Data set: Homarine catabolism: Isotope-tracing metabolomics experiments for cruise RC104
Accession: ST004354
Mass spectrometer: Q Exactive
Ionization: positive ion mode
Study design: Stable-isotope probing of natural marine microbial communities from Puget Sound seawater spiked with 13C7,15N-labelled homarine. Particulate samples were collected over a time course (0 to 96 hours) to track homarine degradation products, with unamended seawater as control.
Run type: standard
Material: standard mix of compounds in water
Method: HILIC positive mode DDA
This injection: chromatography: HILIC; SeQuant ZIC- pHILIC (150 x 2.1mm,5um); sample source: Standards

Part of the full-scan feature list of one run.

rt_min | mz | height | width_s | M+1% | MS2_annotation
1.54 | 223.096 | 3.3e4 | 34 | - |
1.56 | 177.055 | 3.4e4 | 29 | 15 |
1.79 | 156.138 | 9.5e4 | 27 | 11 |
1.96 | 91.055 | 3.0e4 | 38 | - |
1.96 | 350.181 | 2.7e4 | 26 | - | C15H28NO8+
2.08 | 163.133 | 1.7e5 | 263 | - |
2.18 | 539.284 | 4.6e4 | 20 | - |
2.22 | 516.299 | 2.4e5 | 19 | 30 |
2.22 | 560.262 | 8.1e4 | 23 | 36 |
2.22 | 584.342 | 3.0e4 | 20 | - |
2.25 | 533.325 | 2.9e6 | 19 | 28 |
2.25 | 606.414 | 2.7e5 | 13 | 34 |
2.25 | 561.356 | 2.5e5 | 14 | 30 |
2.25 | 538.280 | 1.6e5 | 20 | - |
2.25 | 462.267 | 1.3e5 | 17 | 28 |
2.25 | 480.278 | 1.0e5 | 16 | 29 |
2.27 | 498.288 | 1.5e5 | 17 | 32 |
2.29 | 583.338 | 7.3e4 | 20 | - |
2.37 | 308.134 | 3.2e4 | 7 | - | C12H22NO8+
2.39 | 315.300 | 2.8e4 | 17 | 22 |
2.42 | 239.139 | 6.0e5 | 7 | 13 | C12H19N2O3+
2.42 | 284.197 | 5.4e5 | 17 | 15 |
2.42 | 336.128 | 1.0e5 | 6 | - | C13H22NO9+
2.42 | 381.186 | 8.3e4 | 6 | - |
2.42 | 318.118 | 6.6e4 | 6 | - |
2.42 | 256.165 | 3.8e4 | 19 | - |
2.42 | 261.121 | 3.6e4 | 6 | - |
2.42 | 211.108 | 2.9e4 | 29 | - |
2.44 | 164.093 | 2.5e5 | 19 | 7 |
2.44 | 204.087 | 9.5e4 | 7 | - |
2.44 | 249.144 | 3.5e4 | 6 | - |
2.44 | 124.041 | 2.7e4 | 7 | - |
2.46 | 165.068 | 2.8e4 | 77 | - |
2.46 | 120.972 | 2.7e4 | 26 | - |
2.49 | 186.944 | 2.9e4 | 32 | - |
2.51 | 124.041 | 2.8e4 | 16 | - |
2.54 | 128.954 | 3.1e5 | 41 | - |
2.54 | 189.207 | 3.7e4 | 36 | - |
2.54 | 122.006 | 3.1e4 | 36 | 16 |
2.56 | 144.927 | 7.3e4 | 41 | - |
